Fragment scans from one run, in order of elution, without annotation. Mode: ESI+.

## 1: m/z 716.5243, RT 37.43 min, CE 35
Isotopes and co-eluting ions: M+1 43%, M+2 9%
575.4638	100

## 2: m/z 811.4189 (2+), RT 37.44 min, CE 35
737.0938	100;
680.2022	55;
736.4920	41;
788.3478	22;
1165.4659	20;
722.7044	15;
681.0020	14;
666.4829	13;
1164.4862	10;
1066.5107	9;
1222.4684	9;
794.0393	8;
793.3814	8;
728.0884	7

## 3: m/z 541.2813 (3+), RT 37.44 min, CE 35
736.2615	100;
736.8832	56;
491.2887	18;
509.6732	14;
525.6266	9;
680.0939	8;
497.9262	5;
626.3874	2

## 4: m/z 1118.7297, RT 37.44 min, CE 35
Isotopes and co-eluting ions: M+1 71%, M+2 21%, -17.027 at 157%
956.2139	100;
794.1879	71;
851.6080	59;
989.6460	49;
665.3203	39;
610.3914	38;
666.2264	36;
664.0009	21;
890.6979	20;
893.2156	15;
485.2413	14;
682.3942	11

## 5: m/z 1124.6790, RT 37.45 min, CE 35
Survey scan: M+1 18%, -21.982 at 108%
1066.6675	100;
1066.0149	34;
1106.5637	30;
995.6172	7;
1038.5837	6;
1096.5315	6;
1067.6625	3;
864.4905	2;
899.5350	2

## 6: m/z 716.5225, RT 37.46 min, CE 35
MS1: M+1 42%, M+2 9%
575.3936	100

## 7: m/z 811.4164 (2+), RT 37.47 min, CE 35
736.7442	100;
680.3423	58;
737.4996	33;
788.3206	18;
1165.5542	18;
666.5128	12;
722.8223	12;
793.6811	11;
789.0544	10;
1222.5262	8;
1164.4613	8;
1066.5153	7;
1166.5314	6;
723.6212	5

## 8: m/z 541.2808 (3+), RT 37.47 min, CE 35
736.5290	100;
491.3473	13;
509.8290	12;
525.6050	7;
680.0657	5;
737.3770	5;
497.9459	4;
582.7193	3;
626.2946	2

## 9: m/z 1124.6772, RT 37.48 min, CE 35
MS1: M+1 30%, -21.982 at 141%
1066.5795	100;
1106.6210	25;
1065.5964	17;
995.5858	7;
1105.7848	5;
1038.6504	4;
1067.6621	4;
1096.6090	3

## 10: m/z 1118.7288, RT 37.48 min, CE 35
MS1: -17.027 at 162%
1058.7660	100;
1101.0962	34;
682.8768	32;
838.4601	15;
666.3154	15;
901.0935	13;
830.8212	11

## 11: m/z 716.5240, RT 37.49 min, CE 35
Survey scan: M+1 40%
575.4536	100

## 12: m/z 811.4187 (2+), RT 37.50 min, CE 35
736.7748	100;
680.3068	63;
737.5235	34;
788.2741	23;
1165.5673	21;
722.9692	17;
681.0030	15;
793.6707	13;
666.2050	12;
1066.5160	10;
789.0053	9;
1164.5500	8;
728.0555	8;
1222.5663	8

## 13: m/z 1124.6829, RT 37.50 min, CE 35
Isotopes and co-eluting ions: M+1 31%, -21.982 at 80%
1066.4927	100;
1106.5499	26;
995.7106	5;
1067.6130	4;
1038.6187	3;
1096.7311	3;
994.9473	2

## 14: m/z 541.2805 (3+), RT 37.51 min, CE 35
736.5625	100;
491.3690	15;
509.7993	10;
525.7104	5;
680.0372	5;
737.4252	4;
498.0042	3;
582.7341	2

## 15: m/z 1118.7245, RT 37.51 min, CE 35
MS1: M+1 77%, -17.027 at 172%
1099.9064	100;
725.5796	52;
1058.6401	51;
537.2064	35;
1091.4647	22

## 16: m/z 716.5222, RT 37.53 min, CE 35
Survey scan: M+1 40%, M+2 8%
575.4335	100

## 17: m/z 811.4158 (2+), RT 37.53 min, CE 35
736.8368	100;
680.2307	47;
737.5690	28;
788.3613	19;
666.3059	19;
1165.4792	18;
722.7880	15;
681.0157	14;
1222.5498	10;
793.5796	10;
1164.4995	7;
723.4703	6;
1066.5219	6;
789.0578	5

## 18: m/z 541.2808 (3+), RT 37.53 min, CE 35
736.5342	100;
491.3528	12;
509.7415	10;
525.6884	4;
680.0070	4;
497.8922	4

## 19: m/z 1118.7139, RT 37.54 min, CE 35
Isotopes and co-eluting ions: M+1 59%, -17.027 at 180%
1097.0247	100;
1090.2856	78;
440.3880	74;
664.2639	73;
1033.8004	49;
878.3737	37;
366.3456	35;
1100.8729	30;
504.2011	30

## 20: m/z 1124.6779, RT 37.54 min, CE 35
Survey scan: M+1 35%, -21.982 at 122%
1066.5746	100;
1065.5419	59;
1106.6031	25;
1105.6406	14;
995.5345	7;
994.5951	6;
1096.6433	4;
1038.6228	4;
1067.5372	3;
1095.6595	3

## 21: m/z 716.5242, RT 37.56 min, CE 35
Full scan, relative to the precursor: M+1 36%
575.4501	100

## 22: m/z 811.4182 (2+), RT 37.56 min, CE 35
736.9649	100;
680.2123	38;
1165.5839	17;
788.3987	14;
680.9363	12;
723.0945	12;
666.1564	10;
793.9922	8;
1222.5375	7;
1066.4146	6;
1164.4961	6;
1166.5328	5;
666.9471	5;
789.1379	5

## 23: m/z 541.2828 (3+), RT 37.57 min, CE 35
736.2886	100;
736.9191	77;
491.3409	26;
509.6556	16;
525.6855	11;
680.0372	8;
497.7054	5;
582.6960	4;
482.2289	3;
626.3757	3;
498.3396	3

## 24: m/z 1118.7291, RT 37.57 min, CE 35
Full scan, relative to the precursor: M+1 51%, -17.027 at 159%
610.1758	100;
1086.7230	45;
795.0715	41;
844.4735	34;
609.4531	34;
782.4454	29;
470.4545	29;
576.4647	28;
682.3922	23;
971.3352	23;
776.0854	13

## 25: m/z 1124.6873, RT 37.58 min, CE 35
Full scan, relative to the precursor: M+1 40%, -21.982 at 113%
1066.6694	100;
1106.5496	28;
1066.0348	24;
995.6301	6;
1067.6794	5;
1096.4680	5;
1038.5935	4

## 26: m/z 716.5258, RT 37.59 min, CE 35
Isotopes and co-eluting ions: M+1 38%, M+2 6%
575.4086	100

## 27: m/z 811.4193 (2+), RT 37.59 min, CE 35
736.9456	100;
680.1565	33;
788.5226	18;
1165.5547	15;
680.8535	12;
723.1019	10;
793.7879	10;
666.1833	10;
1164.5271	7;
1222.5112	7;
1066.4467	7;
728.2084	5;
1166.4927	4;
666.9045	4

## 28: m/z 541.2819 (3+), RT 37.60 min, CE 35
736.5093	100;
491.3306	12;
509.6483	7;
680.0386	5;
525.7419	4;
497.6957	4;
737.3822	3;
481.9457	2

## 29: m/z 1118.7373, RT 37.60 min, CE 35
909.1772	100;
956.7903	84;
667.3301	59;
1029.3186	57;
810.2604	35;
1101.4884	35;
986.8088	28;
1010.4652	23;
795.0561	20;
726.9520	19;
608.8595	7;
1100.6414	6

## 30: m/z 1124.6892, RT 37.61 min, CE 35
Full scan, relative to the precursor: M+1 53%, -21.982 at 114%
1066.5850	100;
1065.5516	45;
1106.6202	25;
1105.7402	11;
995.6018	7;
994.5596	4;
1038.6331	4;
1096.7068	4;
1067.5909	3

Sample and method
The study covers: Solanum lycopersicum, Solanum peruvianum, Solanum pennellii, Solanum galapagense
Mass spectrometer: LTQ-FT (Thermo Fisher Scientific)
Sample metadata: tissue: fruit; cultivar: LA0372; organism: Solanum peruvianum
Study: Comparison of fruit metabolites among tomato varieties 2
